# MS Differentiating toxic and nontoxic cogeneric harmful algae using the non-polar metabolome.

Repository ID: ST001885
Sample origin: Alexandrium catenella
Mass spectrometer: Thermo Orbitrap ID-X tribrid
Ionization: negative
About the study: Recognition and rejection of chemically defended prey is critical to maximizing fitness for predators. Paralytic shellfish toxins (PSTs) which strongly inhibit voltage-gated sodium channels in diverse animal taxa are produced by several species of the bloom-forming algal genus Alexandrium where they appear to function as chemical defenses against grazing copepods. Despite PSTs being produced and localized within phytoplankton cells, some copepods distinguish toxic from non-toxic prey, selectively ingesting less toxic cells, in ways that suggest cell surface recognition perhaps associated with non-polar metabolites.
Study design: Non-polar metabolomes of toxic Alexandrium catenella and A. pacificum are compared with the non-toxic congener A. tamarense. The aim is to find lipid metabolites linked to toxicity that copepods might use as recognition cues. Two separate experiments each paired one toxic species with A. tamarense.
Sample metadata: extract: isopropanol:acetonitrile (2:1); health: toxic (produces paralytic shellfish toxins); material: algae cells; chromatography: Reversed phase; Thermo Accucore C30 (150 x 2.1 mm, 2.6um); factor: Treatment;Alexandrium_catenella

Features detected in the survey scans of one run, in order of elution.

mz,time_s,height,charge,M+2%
602.528,367,2.3e5,1,28
945.647,367,1.9e5,-,-
320.998,367,8.0e4,-,-
719.547,368,1.4e5,1,-
681.512,368,1.2e5,1,-
899.665,368,2.0e5,1,-
749.499,368,1.3e5,1,-
1579.131,369,2.6e5,1,55
1215.535,369,1.2e5,-,-
1176.580,369,1.0e5,-,-
1005.598,369,9.7e4,-,-
1225.575,369,9.7e4,-,-
1987.086,369,9.1e4,-,-
723.535,369,8.9e4,-,-
1499.867,369,8.9e4,-,-
1147.546,370,3.5e5,1,-
1143.572,370,1.4e5,1,-
1109.554,370,1.4e5,-,-
1241.794,370,1.3e5,1,-
1226.578,370,1.3e5,-,-
1266.675,370,1.2e5,-,-
1260.752,370,9.5e4,-,-
356.998,370,8.0e4,-,-
1123.555,370,2.6e5,-,-
864.472,370,9.9e4,-,-
1069.531,370,8.2e4,-,-
1161.562,371,2.1e5,1,-
1108.588,371,1.9e5,1,-
1312.941,371,1.9e5,1,-
1207.584,371,1.6e5,-,-
1094.572,371,1.0e5,-,-
994.125,371,8.4e4,-,-
173.435,371,3.6e5,-,-
1962.151,371,3.5e5,1,-
1085.536,371,2.9e5,-,-
1952.146,371,2.7e5,1,-
1002.475,371,2.4e5,-,-
1955.153,371,2.2e5,1,-
1099.551,371,1.9e5,-,-
1056.563,371,1.9e5,-,-
1021.804,371,1.8e5,-,-
1143.541,371,1.8e5,-,-
1121.698,371,1.7e5,1,-
1030.564,371,1.3e5,-,-
1257.582,371,1.1e5,-,-
253.020,371,9.1e4,-,-
1020.788,372,2.1e5,-,-
1003.464,372,1.9e5,-,-
697.879,372,2.2e5,2,-
1901.261,372,9.7e4,-,-
1161.504,372,9.3e4,-,-
865.476,372,9.2e4,-,-
1028.560,373,4.2e5,1,-
1124.557,373,2.4e5,-,-
1576.132,373,2.3e5,1,-
1111.497,373,2.0e5,1,-
1055.560,373,1.9e5,-,-
1086.538,373,1.7e5,-,-
1100.555,373,1.5e5,-,-
1144.544,373,1.1e5,-,-
170.833,373,9.0e4,-,-
934.687,373,4.8e5,1,-
925.682,373,3.4e5,1,-
1017.581,373,2.8e5,-,-
1066.578,373,2.3e5,1,-
1418.748,373,1.7e5,1,-
1097.731,373,1.4e5,-,-
933.683,374,4.8e5,-,-
1083.563,374,1.9e5,-,-
1265.672,374,1.6e5,-,-
1111.565,374,1.4e5,-,-
1093.667,374,1.0e5,-,-
1208.587,374,9.6e4,-,-
1149.551,374,8.9e4,-,-
1848.083,374,4.3e5,1,-
941.673,374,9.7e4,-,-
318.982,374,9.2e4,-,-
935.519,375,4.9e5,1,22
1266.793,375,3.7e5,1,39
949.495,375,2.4e5,1,-
1011.715,375,1.8e5,-,-
945.648,375,1.2e5,-,-
418.996,375,1.0e5,-,-
383.014,375,9.9e4,-,-
269.002,375,8.0e4,-,-
1322.331,376,4.1e5,1,63
1115.670,376,2.6e5,1,26
803.589,376,1.6e5,-,-
483.009,376,1.1e5,-,-
262.995,376,8.5e4,-,-
1321.329,376,2.5e5,-,-
1022.692,376,1.0e5,1,-
531.027,376,1.0e5,-,-
250.995,376,9.6e4,-,-
451.039,376,9.4e4,-,-
356.998,376,9.4e4,-,-
651.026,376,9.3e4,-,-
587.013,376,9.2e4,-,-
303.007,376,8.8e4,-,-
563.032,376,8.4e4,-,-
